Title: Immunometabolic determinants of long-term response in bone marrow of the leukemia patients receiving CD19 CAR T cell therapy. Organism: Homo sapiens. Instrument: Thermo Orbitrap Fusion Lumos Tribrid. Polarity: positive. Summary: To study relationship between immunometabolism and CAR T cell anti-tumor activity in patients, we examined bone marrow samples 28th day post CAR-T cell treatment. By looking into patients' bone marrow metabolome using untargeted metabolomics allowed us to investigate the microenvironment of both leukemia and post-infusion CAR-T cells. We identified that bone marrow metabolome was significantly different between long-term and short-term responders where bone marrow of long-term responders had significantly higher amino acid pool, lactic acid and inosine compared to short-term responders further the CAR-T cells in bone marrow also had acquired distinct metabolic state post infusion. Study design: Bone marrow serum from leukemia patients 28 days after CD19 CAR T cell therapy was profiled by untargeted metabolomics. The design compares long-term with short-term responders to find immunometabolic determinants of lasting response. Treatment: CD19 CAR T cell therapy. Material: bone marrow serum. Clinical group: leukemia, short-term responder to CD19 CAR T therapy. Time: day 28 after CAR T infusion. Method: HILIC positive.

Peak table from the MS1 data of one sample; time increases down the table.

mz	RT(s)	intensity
175.0966	693	1.8e5
89.0597	694	4.3e5
196.9509	695	3.7e5
269.2096	696	2.0e5
355.2457	696	1.7e5
227.2008	696	1.7e5
125.1073	697	7.7e5
327.2508	697	2.6e5
278.9543	697	2.3e5
341.2664	697	1.8e5
223.1178	697	4.1e5
168.1231	697	3.3e5
336.3110	697	2.5e5
284.1706	697	2.4e5
319.2845	697	2.1e5
261.2426	697	2.0e5
335.2793	698	3.7e5
283.2248	699	2.2e5
149.0598	700	2.2e5
126.1365	700	1.0e6
291.2533	700	7.7e5
104.9923	700	6.9e5
308.2798	701	5.7e5
247.0076	701	1.7e5
322.2953	702	3.0e5
126.1364	703	1.0e6
80.1310	703	6.5e5
196.1262	703	3.8e5
256.1757	703	2.0e5
268.1392	703	1.7e5
274.2742	704	2.2e5
239.1491	704	9.5e5
74.0964	704	7.1e5
240.1443	704	3.4e5
126.1365	711	9.6e5
126.1365	717	9.0e5
680.4798	725	2.6e5
126.1365	726	1.0e6
663.4536	726	7.6e5
83.0604	726	5.1e5
118.0862	727	3.8e5
537.3946	729	1.9e5
126.1364	732	8.4e5
236.9983	732	3.1e5
241.0234	733	4.8e5
126.1364	733	8.3e5
142.9481	734	2.2e5
74.0964	738	7.3e5
126.1365	739	8.1e5
126.1365	741	9.0e5
118.0862	744	3.4e5
74.0964	744	7.1e5
124.0869	744	3.8e5
80.1310	745	6.3e5
104.1070	747	3.1e5
126.1364	748	8.2e5
124.0869	748	3.2e5
124.0869	751	3.9e5
126.1364	752	9.3e5
74.0964	753	7.6e5
83.0604	754	5.1e5
124.0869	758	3.8e5
550.6282	759	2.4e5
74.0964	761	8.3e5
126.1364	761	7.9e5
83.0604	762	5.9e5
124.0869	763	4.3e5
126.1364	764	8.9e5
80.1310	764	5.4e5
74.0964	764	8.1e5
118.0862	765	3.7e5
83.0604	766	6.2e5
80.1310	766	5.5e5
74.0964	768	8.5e5
104.1070	768	2.9e5
144.9822	770	3.4e5
124.0869	772	4.4e5
146.9804	772	1.8e5
83.0603	774	6.0e5
122.0964	774	3.3e5
126.1364	774	8.3e5
104.1070	776	4.4e5
266.1728	777	3.2e5
124.0869	778	4.6e5
74.0964	778	9.1e5
122.0964	780	3.3e5
83.0603	781	6.4e5
80.1310	781	5.4e5
80.1310	783	5.9e5
83.0603	784	6.8e5
74.0964	784	9.0e5
114.0913	785	3.3e5
74.0964	786	9.9e5
124.0869	786	5.4e5
126.1364	787	8.8e5
104.1070	788	4.5e5
81.0447	791	4.0e5
178.2895	791	1.9e5
74.0964	792	9.6e5
124.0869	794	5.2e5
408.3085	795	2.2e5
80.1310	796	5.5e5
124.0869	796	5.7e5
122.0964	796	3.7e5
126.1364	798	9.3e5
126.1364	801	7.9e5
74.0964	802	1.0e6
104.1070	802	8.1e5
124.0869	802	5.8e5
186.9952	802	2.5e5
126.1364	804	8.5e5
104.1070	806	7.8e5
80.1310	806	5.3e5
81.0447	807	4.5e5
279.0933	809	4.4e5
122.0964	809	3.9e5
114.0913	809	3.9e5
83.0603	810	8.6e5
124.0869	810	1.2e6
126.1364	810	7.4e5
126.1364	815	7.9e5
74.0964	816	1.1e6
114.0913	817	3.9e5
122.0964	821	4.2e5
178.2871	822	1.9e5
126.1364	823	7.3e5
268.9984	823	5.5e5
74.0964	823	1.1e6
104.1070	823	1.1e6
86.0964	823	4.1e5
186.9953	823	2.3e5
83.0603	824	9.1e5
124.0869	827	6.8e5
74.0964	827	1.0e6
83.0603	828	9.0e5
126.1364	828	8.4e5
126.1364	830	8.0e5
114.0913	830	4.6e5
104.1069	833	8.1e5
124.0869	834	6.5e5
122.0964	835	4.7e5
104.1070	837	7.2e5
74.0964	838	1.0e6
83.0603	839	9.2e5
114.0913	839	5.0e5
122.0964	839	4.7e5
125.1073	841	1.7e6
74.0964	842	1.1e6
122.0964	842	4.7e5
83.0603	844	1.0e6
124.0869	845	7.0e5
126.1364	845	7.6e5
104.1070	846	9.5e5
124.0869	846	7.5e5
114.0913	848	5.7e5
83.0603	849	9.8e5
124.0869	850	7.2e5
83.0603	852	9.9e5
178.2886	852	2.5e5
80.1310	855	5.0e5
122.0964	855	5.0e5
104.1069	856	8.0e5
86.0964	858	4.2e5
74.0964	858	1.1e6
124.0869	858	8.2e5
114.0913	858	5.4e5
139.1230	858	3.4e5
122.0964	859	5.6e5
114.0913	860	5.1e5
126.1364	861	7.3e5
104.1070	862	8.5e5
186.9952	862	1.7e5
126.1364	863	7.0e5
83.0603	864	1.1e6
124.0869	864	8.0e5
80.1309	864	4.9e5
114.0913	866	5.3e5
104.1069	867	7.5e5
83.0603	867	1.1e6
80.1310	868	5.1e5
124.0869	871	8.4e5
104.1070	871	7.7e5
86.0964	871	4.0e5
114.0913	872	6.7e5
83.0603	872	1.1e6
253.1046	873	5.1e5
114.0913	874	5.3e5
118.0862	874	2.9e5
122.0964	875	6.1e5
83.0603	876	1.2e6
114.0913	876	5.4e5
104.1069	878	8.4e5
264.1762	878	2.9e5
83.0604	879	1.1e6
124.0869	880	9.3e5
126.1364	881	7.6e5
104.1070	881	7.0e5
186.9951	881	1.7e5
114.0913	882	7.5e5
178.2875	882	2.9e5
74.0964	884	1.2e6
104.1070	887	7.2e5
186.9951	887	2.0e5
124.0869	887	8.6e5
81.0447	887	4.9e5
264.1728	887	2.5e5
83.0603	888	1.2e6
356.1679	888	3.6e5
114.0913	889	6.3e5
178.2903	889	1.9e5
126.1364	889	7.4e5
83.0603	890	1.3e6
114.0913	891	5.8e5
125.0709	892	2.9e5
74.0964	893	1.1e6
460.2035	893	3.7e5
280.1365	895	4.7e5
83.0604	896	1.3e6
74.0964	896	1.2e6
228.1959	896	9.4e5
125.1073	896	2.0e6
149.0961	896	1.1e6
97.0760	896	3.2e5
222.1126	896	3.1e5
228.0198	896	2.7e5
202.2166	896	2.7e5
445.1774	897	4.7e5
80.1310	898	4.8e5
377.1663	898	8.6e5
248.1282	898	2.5e5
210.9931	899	1.6e6
532.2513	899	1.4e6
399.2506	899	1.4e6
288.2535	899	1.1e6
226.1803	899	9.4e5
122.0964	899	9.2e5
229.0038	899	6.9e5
244.1908	899	5.2e5
194.1175	899	5.1e5
380.1678	899	4.3e5
112.0757	899	3.3e5
292.1182	899	2.2e5
336.3261	899	2.1e5
301.0895	899	1.8e5
